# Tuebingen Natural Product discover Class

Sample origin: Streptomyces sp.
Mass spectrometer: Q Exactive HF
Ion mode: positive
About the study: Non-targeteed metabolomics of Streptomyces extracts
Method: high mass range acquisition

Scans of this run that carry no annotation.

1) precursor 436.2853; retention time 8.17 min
# abundant, 33-100%
74.097 / 131.000 / 161.011 / 175.026 / 189.042 / 431.155
# less abundant, 8-33%
57.070 / 91.055 / 116.984 / 134.958 / 136.974 / 145.015 / 149.010 / 173.010 / 187.026 / 188.034 / 191.021 / 201.016 / 203.058 / 209.083 / 218.120 / 331.194 / 363.195 / 409.111 / 411.129 / 413.141
# low abundance, 0-8%
106.963 / 116.972 / 158.995 / 174.019 / 185.011 / 189.018 / 193.036 / 195.067 / 303.331 / 391.103

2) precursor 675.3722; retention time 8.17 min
# abundant, 33-100%
675.371
# less abundant, 8-33%
218.997 / 555.423
# low abundance, 0-8%
55.944 / 75.040 / 75.044 / 79.026 / 87.010 / 142.939 / 215.059 / 239.086 / 303.318

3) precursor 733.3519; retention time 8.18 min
# abundant, 33-100%
371.162 / 385.178
# less abundant, 8-33%
733.353
# low abundance, 0-8%
74.097 / 196.151 / 303.320

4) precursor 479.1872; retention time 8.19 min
# abundant, 33-100%
116.972 / 131.000 / 191.037 / 232.075 / 246.091 / 260.106 / 274.122 / 286.988 / 311.025 / 325.040 / 433.154 / 451.166 / 456.170
# less abundant, 8-33%
116.984 / 145.016 / 157.015 / 194.023 / 202.029 / 203.036 / 205.052 / 207.031 / 208.039 / 218.060 / 231.067 / 287.130 / 288.137 / 297.009 / 301.004 / 313.041 / 315.161 / 316.170 / 339.056 / 395.119 / 413.128 / 415.144 / 474.183

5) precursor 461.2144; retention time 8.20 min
# abundant, 33-100%
415.182 / 433.193
# less abundant, 8-33%
379.160 / 397.171
# low abundance, 0-8%
218.989 / 277.004 / 451.200

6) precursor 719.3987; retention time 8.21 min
# abundant, 33-100%
719.399
# less abundant, 8-33%
219.109 / 219.134 / 357.148 / 371.163 / 385.177 / 415.180 / 599.448
# low abundance, 0-8%
180.959 / 248.982 / 330.738 / 362.253

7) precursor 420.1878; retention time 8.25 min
# abundant, 33-100%
415.182
# less abundant, 8-33%
397.171
# low abundance, 0-8%
258.994 / 277.005 / 379.162

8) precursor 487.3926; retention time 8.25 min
# abundant, 33-100%
74.097
# less abundant, 8-33%
57.071 / 218.998 / 418.218
# low abundance, 0-8%
54.011 / 91.055 / 184.928 / 247.742 / 303.297 / 303.335 / 366.195

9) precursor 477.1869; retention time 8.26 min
# abundant, 33-100%
411.128 / 431.154 / 449.166
# less abundant, 8-33%
391.102 / 393.116 / 397.331 / 409.113 / 413.143 / 454.171
# low abundance, 0-8%
57.071 / 73.969 / 91.055 / 110.997 / 131.086 / 178.979 / 180.016 / 189.038 / 303.315 / 307.113 / 309.132 / 367.064 / 369.080 / 381.082 / 381.927 / 383.096 / 389.104 / 436.161

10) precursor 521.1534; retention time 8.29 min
# abundant, 33-100%
385.178
# less abundant, 8-33%
303.340 / 441.354
# low abundance, 0-8%
76.875 / 83.014 / 233.269 / 244.201 / 385.121

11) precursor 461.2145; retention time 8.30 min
# abundant, 33-100%
415.182 / 433.193
# less abundant, 8-33%
397.171
# low abundance, 0-8%
277.005 / 379.161 / 451.201

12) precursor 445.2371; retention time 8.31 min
# abundant, 33-100%
417.215
# less abundant, 8-33%
219.121 / 440.229
# low abundance, 0-8%
91.058 / 153.088 / 167.054 / 359.029 / 385.177 / 397.188 / 399.206

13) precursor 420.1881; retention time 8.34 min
# abundant, 33-100%
415.182
# less abundant, 8-33%
71.086 / 277.005 / 379.164 / 397.171
# low abundance, 0-8%
85.102 / 149.023 / 258.995 / 303.311
